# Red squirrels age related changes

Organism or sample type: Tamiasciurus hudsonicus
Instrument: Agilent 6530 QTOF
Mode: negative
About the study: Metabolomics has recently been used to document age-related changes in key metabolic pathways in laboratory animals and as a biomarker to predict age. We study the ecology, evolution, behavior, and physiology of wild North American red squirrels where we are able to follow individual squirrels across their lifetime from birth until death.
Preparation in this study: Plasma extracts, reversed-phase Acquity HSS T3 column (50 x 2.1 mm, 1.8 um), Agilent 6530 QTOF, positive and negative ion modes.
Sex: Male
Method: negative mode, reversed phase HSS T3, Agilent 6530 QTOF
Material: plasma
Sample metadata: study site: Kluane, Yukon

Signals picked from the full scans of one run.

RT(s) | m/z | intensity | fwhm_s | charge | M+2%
1366 | 673.433 | 2.2e3 | 5 | - | -
1366 | 491.351 | 2.0e3 | 8 | - | -
1366 | 639.415 | 2.0e3 | 4 | - | -
1366 | 893.603 | 1.9e3 | 2 | - | -
1366 | 493.347 | 1.9e3 | 2 | - | -
1366 | 820.381 | 1.9e3 | 2 | - | -
1366 | 134.864 | 1.7e3 | 3 | - | -
1366 | 713.435 | 1.6e3 | 6 | - | -
1366 | 737.447 | 1.5e3 | 9 | - | -
1367 | 868.535 | 3.9e3 | 21 | 1 | -
1367 | 684.419 | 3.4e3 | 4 | - | -
1367 | 826.497 | 3.0e3 | 4 | - | -
1367 | 690.420 | 2.9e3 | 4 | - | -
1367 | 439.340 | 2.1e3 | 4 | - | -
1367 | 694.429 | 8.1e3 | 4 | 1 | -
1367 | 726.457 | 3.2e3 | 5 | - | -
1367 | 880.558 | 3.0e3 | 6 | - | -
1367 | 769.485 | 2.5e3 | 8 | - | -
1367 | 704.419 | 2.5e3 | 4 | - | -
1367 | 816.601 | 2.2e3 | 4 | - | -
1367 | 792.483 | 2.0e3 | 5 | - | -
1367 | 840.505 | 2.0e3 | 9 | - | -
1367 | 734.444 | 1.9e3 | 3 | - | -
1367 | 394.182 | 1.6e3 | 5 | - | -
1367 | 634.382 | 1.5e3 | 8 | - | -
1367 | 665.406 | 1.5e3 | 5 | - | -
1368 | 601.448 | 4.8e3 | 3 | 1 | -
1368 | 778.488 | 2.9e3 | 4 | 1 | -
1368 | 780.471 | 2.4e3 | 5 | 1 | 93
1368 | 772.469 | 2.0e3 | 7 | - | -
1368 | 818.494 | 1.7e3 | 11 | - | -
1368 | 427.164 | 3.8e3 | 5 | - | -
1368 | 750.455 | 3.7e3 | 5 | 1 | -
1368 | 903.548 | 2.7e3 | 3 | - | -
1368 | 580.363 | 2.6e3 | 5 | - | -
1368 | 865.534 | 2.5e3 | 7 | - | -
1368 | 682.406 | 2.0e3 | 2 | - | -
1368 | 429.160 | 2.0e3 | 3 | - | -
1368 | 409.316 | 1.9e3 | 3 | - | -
1369 | 829.653 | 5.3e3 | 3 | - | -
1369 | 710.457 | 5.1e3 | 3 | - | -
1369 | 877.559 | 4.5e3 | 5 | - | -
1369 | 860.521 | 3.7e3 | 7 | - | -
1369 | 917.560 | 3.4e3 | 5 | - | -
1369 | 720.441 | 3.3e3 | 10 | - | -
1369 | 674.419 | 3.2e3 | 4 | 1 | -
1369 | 834.533 | 3.0e3 | 5 | - | -
1369 | 839.684 | 2.8e3 | 3 | 1 | -
1369 | 831.649 | 2.7e3 | 3 | - | -
1369 | 706.440 | 2.5e3 | 6 | - | -
1369 | 901.559 | 2.4e3 | 5 | - | -
1369 | 952.571 | 2.4e3 | 5 | - | -
1369 | 907.563 | 2.1e3 | 2 | - | -
1369 | 857.530 | 1.9e3 | 4 | - | -
1369 | 800.483 | 1.9e3 | 13 | - | -
1369 | 531.424 | 1.8e3 | 3 | - | -
1369 | 335.221 | 1.8e3 | 3 | - | -
1369 | 541.458 | 1.8e3 | 2 | - | -
1369 | 881.547 | 1.8e3 | 5 | - | -
1369 | 599.504 | 1.5e3 | 3 | - | -
1369 | 730.443 | 4.9e3 | 4 | 1 | -
1369 | 709.458 | 3.9e3 | 7 | - | -
1369 | 808.482 | 3.1e3 | 6 | - | -
1369 | 788.498 | 2.9e3 | 8 | 1 | -
1369 | 408.161 | 2.7e3 | 5 | - | -
1369 | 452.343 | 2.2e3 | 6 | - | -
1369 | 802.510 | 2.0e3 | 2 | - | -
1369 | 622.405 | 1.8e3 | 4 | - | -
1369 | 774.477 | 1.5e3 | 11 | - | -
1369 | 399.255 | 1.5e3 | 4 | - | -
1370 | 696.415 | 8.6e3 | 3 | 1 | -
1370 | 708.441 | 8.3e3 | 4 | - | -
1370 | 511.365 | 7.9e3 | 6 | - | -
1370 | 693.452 | 6.5e3 | 3 | - | -
1370 | 552.369 | 6.2e3 | 3 | 1 | -
1370 | 650.394 | 4.0e3 | 3 | - | -
1370 | 888.539 | 3.9e3 | 10 | 1 | -
1370 | 922.569 | 3.3e3 | 9 | 1 | -
1370 | 604.367 | 3.1e3 | 3 | - | -
1370 | 369.317 | 2.8e3 | 4 | - | -
1370 | 776.473 | 2.4e3 | 9 | - | -
1370 | 728.439 | 2.4e3 | 3 | 1 | -
1370 | 591.459 | 1.7e3 | 10 | 1 | -
1370 | 958.554 | 1.7e3 | 10 | - | -
1370 | 440.189 | 1.7e3 | 4 | - | -
1370 | 848.528 | 7.1e3 | 17 | 1 | -
1370 | 906.558 | 4.2e3 | 7 | 1 | -
1370 | 705.455 | 2.8e3 | 11 | - | -
1370 | 910.564 | 2.8e3 | 14 | 1 | -
1370 | 940.543 | 2.4e3 | 12 | 1 | -
1370 | 760.446 | 2.2e3 | 10 | - | -
1370 | 574.349 | 2.1e3 | 5 | - | -
1370 | 806.504 | 1.9e3 | 4 | 1 | -
1370 | 532.309 | 1.6e3 | 2 | - | -
1370 | 915.545 | 1.5e3 | 7 | - | -
1370 | 841.511 | 1.5e3 | 7 | - | -
1371 | 934.566 | 8.0e3 | 10 | 1 | -
1371 | 890.551 | 7.7e3 | 8 | 1 | 59
1371 | 932.552 | 6.7e3 | 7 | 1 | -
1371 | 299.259 | 6.7e3 | 3 | 1 | -
